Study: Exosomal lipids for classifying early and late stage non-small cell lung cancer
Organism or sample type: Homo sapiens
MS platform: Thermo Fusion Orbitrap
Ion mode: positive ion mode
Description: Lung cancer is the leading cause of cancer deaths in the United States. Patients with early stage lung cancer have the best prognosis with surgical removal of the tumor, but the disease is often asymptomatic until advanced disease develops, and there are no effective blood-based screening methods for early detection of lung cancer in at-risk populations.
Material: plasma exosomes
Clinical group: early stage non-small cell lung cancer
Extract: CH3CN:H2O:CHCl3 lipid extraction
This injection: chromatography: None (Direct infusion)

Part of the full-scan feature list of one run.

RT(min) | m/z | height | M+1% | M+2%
2.40 | 693.558 | 3.0e4 | - | -
2.49 | 371.101 | 6.1e5 | - | -
2.49 | 696.847 | 5.5e4 | - | -
2.49 | 828.809 | 4.0e4 | - | -
2.49 | 533.205 | 3.9e4 | - | -
2.49 | 300.895 | 3.8e4 | - | -
2.49 | 494.829 | 3.7e4 | - | -
2.49 | 267.195 | 3.4e4 | - | -
2.49 | 548.828 | 3.3e4 | - | -
2.49 | 664.887 | 2.4e4 | - | -
2.58 | 490.869 | 6.0e4 | - | -
2.58 | 709.136 | 3.9e4 | - | -
2.58 | 478.844 | 3.6e4 | - | -
2.58 | 630.804 | 3.3e4 | - | -
2.58 | 356.909 | 3.3e4 | - | -
2.58 | 505.174 | 3.2e4 | - | -
2.58 | 357.215 | 3.0e4 | - | -
2.58 | 404.915 | 3.0e4 | - | -
2.58 | 505.863 | 2.8e4 | - | -
2.58 | 369.199 | 2.7e4 | - | -
2.67 | 328.357 | 3.7e4 | - | -
2.67 | 302.269 | 3.0e4 | - | -
2.76 | 878.729 | 4.0e4 | - | -
2.76 | 920.770 | 3.7e4 | - | -
2.76 | 813.620 | 2.9e4 | - | -
2.85 | 550.843 | 3.0e4 | - | -
2.85 | 629.862 | 2.8e4 | - | -
2.94 | 834.754 | 7.7e4 | - | -
2.94 | 381.298 | 6.3e4 | - | -
2.94 | 357.067 | 3.8e4 | - | -
3.03 | 223.169 | 2.9e4 | - | -
3.03 | 181.122 | 2.8e4 | - | -
3.12 | 199.169 | 8.8e4 | - | -
3.12 | 780.553 | 7.8e4 | - | -
3.12 | 465.143 | 3.8e4 | - | -
3.12 | 820.739 | 3.0e4 | - | -
3.12 | 211.133 | 3.0e4 | - | -
3.12 | 397.230 | 2.8e4 | - | -
3.21 | 1009.912 | 3.7e4 | - | -
3.30 | 673.589 | 1.0e5 | - | -
3.39 | 608.877 | 9.6e4 | - | -
3.39 | 217.107 | 6.0e4 | - | -
3.39 | 431.917 | 4.8e4 | - | -
3.39 | 686.200 | 4.7e4 | - | -
3.39 | 185.117 | 4.1e4 | - | -
3.39 | 218.920 | 4.1e4 | - | -
3.39 | 356.909 | 3.7e4 | - | -
3.39 | 446.123 | 3.6e4 | - | -
3.48 | 714.618 | 3.1e4 | - | -
3.57 | 338.342 | 5.0e6 | - | -
3.57 | 786.601 | 4.7e5 | - | -
3.57 | 278.211 | 9.5e4 | - | -
3.57 | 1210.813 | 4.2e4 | - | -
3.57 | 287.222 | 4.0e4 | - | -
3.57 | 756.554 | 3.8e4 | - | -
3.57 | 601.763 | 3.6e4 | - | -
3.57 | 807.511 | 3.0e4 | - | -
3.57 | 641.606 | 2.5e4 | - | -
3.66 | 270.170 | 3.7e4 | - | -
3.66 | 568.406 | 3.2e4 | - | -
3.75 | 822.755 | 3.9e4 | - | -
3.75 | 611.767 | 3.9e4 | - | -
3.75 | 709.136 | 3.6e4 | - | -
3.75 | 794.606 | 3.6e4 | - | -
3.84 | 225.112 | 8.3e4 | - | -
3.84 | 813.620 | 3.5e4 | - | -
3.84 | 199.133 | 3.1e4 | - | -
3.84 | 213.148 | 3.0e4 | - | -
3.84 | 445.288 | 2.9e4 | - | -
3.93 | 294.939 | 2.0e5 | - | -
3.93 | 436.870 | 8.3e4 | - | -
3.93 | 465.218 | 6.2e4 | - | -
3.93 | 368.883 | 4.4e4 | - | -
3.93 | 562.816 | 4.3e4 | - | -
3.93 | 737.167 | 4.0e4 | - | -
3.93 | 548.828 | 3.1e4 | - | -
3.93 | 777.123 | 3.0e4 | - | -
3.93 | 233.150 | 2.8e4 | - | -
4.02 | 226.951 | 9.9e5 | - | -
4.02 | 430.914 | 6.5e5 | - | -
4.02 | 566.889 | 5.9e5 | 12 | -
4.02 | 498.901 | 5.6e5 | 10 | -
4.02 | 362.926 | 4.0e5 | - | -
4.02 | 702.864 | 2.8e5 | 12 | -
4.02 | 770.851 | 1.1e5 | - | -
4.02 | 352.898 | 1.1e5 | - | -
4.02 | 560.872 | 9.9e4 | - | -
4.02 | 540.889 | 8.7e4 | - | -
4.02 | 492.884 | 8.7e4 | - | -
4.02 | 504.858 | 8.4e4 | - | -
4.02 | 372.105 | 8.3e4 | - | -
4.02 | 424.897 | 7.4e4 | - | -
4.02 | 640.833 | 7.1e4 | - | -
4.02 | 288.922 | 6.6e4 | - | -
4.02 | 236.209 | 6.4e4 | - | -
4.02 | 598.848 | 5.8e4 | - | -
4.02 | 828.809 | 4.5e4 | - | -
4.02 | 669.180 | 4.5e4 | - | -
4.02 | 234.134 | 3.8e4 | - | -
4.29 | 694.495 | 6.1e4 | - | -
4.29 | 473.279 | 4.2e4 | - | -
4.29 | 496.304 | 3.9e4 | - | -
4.29 | 489.315 | 3.8e4 | - | -
4.29 | 804.551 | 3.6e4 | - | -
4.29 | 820.739 | 3.5e4 | - | -
4.29 | 714.618 | 3.4e4 | - | -
4.29 | 736.433 | 3.1e4 | - | -
4.38 | 441.788 | 4.4e4 | - | -
4.38 | 905.757 | 4.0e4 | - | -
4.38 | 555.354 | 3.9e4 | - | -
4.47 | 299.314 | 3.3e4 | - | -
4.56 | 696.526 | 3.5e4 | - | -
4.65 | 697.658 | 9.8e4 | - | -
4.65 | 696.577 | 7.8e4 | - | -
4.65 | 1589.636 | 6.6e4 | - | -
4.65 | 1217.069 | 5.3e4 | - | -
4.65 | 1196.825 | 5.0e4 | - | -
4.74 | 204.089 | 1.1e5 | - | -
4.74 | 357.215 | 3.8e4 | - | -
4.74 | 442.301 | 3.2e4 | - | -
4.83 | 203.081 | 6.1e5 | - | -
4.83 | 628.859 | 8.9e4 | - | -
4.83 | 572.845 | 8.3e4 | - | -
4.83 | 596.899 | 5.2e4 | - | -
4.83 | 262.188 | 4.9e4 | - | -
4.83 | 601.192 | 4.1e4 | - | -
4.92 | 634.876 | 4.0e5 | - | -
4.92 | 838.838 | 8.6e4 | - | -
4.92 | 558.857 | 7.8e4 | - | -
4.92 | 877.726 | 7.2e4 | - | -
4.92 | 676.864 | 5.9e4 | - | -
4.92 | 694.832 | 5.3e4 | - | -
4.92 | 528.912 | 4.9e4 | - | -
4.92 | 478.844 | 4.8e4 | - | -
4.92 | 312.290 | 3.5e4 | - | -
4.92 | 282.191 | 3.5e4 | - | -
5.01 | 881.757 | 6.8e4 | - | -
5.01 | 835.757 | 4.8e4 | - | -
5.01 | 664.603 | 4.4e4 | - | -
5.01 | 626.484 | 3.9e4 | - | -
5.01 | 310.238 | 3.4e4 | - | -
5.10 | 687.442 | 8.0e4 | - | -
5.10 | 780.554 | 7.5e4 | - | -
5.10 | 1008.908 | 5.7e4 | - | -
5.10 | 200.201 | 5.2e4 | - | -
5.10 | 853.726 | 4.3e4 | - | -
5.10 | 300.700 | 4.0e4 | - | -
5.10 | 337.308 | 3.8e4 | - | -
5.10 | 732.554 | 3.8e4 | - | -
5.18 | 641.149 | 5.9e4 | - | -
5.18 | 674.593 | 5.3e4 | - | -
5.18 | 696.847 | 5.2e4 | - | -
5.27 | 256.300 | 9.3e4 | - | -
5.27 | 359.204 | 6.6e4 | - | -
5.27 | 301.211 | 4.7e4 | - | -
5.27 | 372.231 | 4.0e4 | - | -
5.27 | 315.309 | 3.9e4 | - | -
5.27 | 485.359 | 3.5e4 | - | -
5.45 | 472.902 | 7.1e4 | - | -
5.45 | 709.136 | 3.8e4 | - | -
5.45 | 369.199 | 3.2e4 | - | -
5.54 | 328.357 | 5.0e4 | - | -
5.54 | 922.786 | 4.9e4 | - | -
5.63 | 437.186 | 7.9e4 | - | -
5.63 | 573.161 | 5.2e4 | - | -
5.63 | 530.861 | 4.6e4 | - | -
5.72 | 485.290 | 5.0e4 | - | -
5.90 | 271.282 | 1.4e5 | - | -
5.90 | 780.554 | 7.6e4 | - | -
5.99 | 338.342 | 6.8e6 | 25 | -
5.99 | 680.480 | 4.4e6 | 43 | 8
5.99 | 244.263 | 3.4e6 | 14 | -
5.99 | 288.290 | 3.1e6 | 16 | -
5.99 | 753.613 | 2.3e6 | - | -
5.99 | 316.212 | 1.9e6 | - | -
5.99 | 360.324 | 1.9e6 | - | -
5.99 | 663.454 | 1.7e6 | 43 | -
5.99 | 666.618 | 1.6e6 | 44 | 11
5.99 | 272.295 | 1.3e6 | 13 | -
5.99 | 520.333 | 1.2e6 | 23 | -
5.99 | 316.321 | 9.8e5 | 19 | -
5.99 | 286.274 | 8.2e5 | 19 | -
5.99 | 564.359 | 6.4e5 | 28 | -
5.99 | 548.504 | 6.2e5 | 43 | -
5.99 | 786.601 | 5.9e5 | - | -
5.99 | 782.570 | 5.7e5 | - | -
5.99 | 327.201 | 5.5e5 | 12 | -
5.99 | 369.352 | 5.0e5 | - | -
5.99 | 228.269 | 4.6e5 | 15 | -
5.99 | 270.315 | 4.2e5 | 21 | -
5.99 | 604.354 | 3.9e5 | 30 | -
5.99 | 810.601 | 3.4e5 | - | -
5.99 | 829.799 | 3.2e5 | - | -
5.99 | 784.585 | 2.9e5 | - | -
5.99 | 331.224 | 2.5e5 | - | -
5.99 | 207.174 | 2.1e5 | - | -
5.99 | 736.543 | 2.0e5 | 61 | -
5.99 | 269.138 | 2.0e5 | - | -
5.99 | 694.496 | 1.9e5 | 41 | -
5.99 | 808.585 | 1.8e5 | - | -
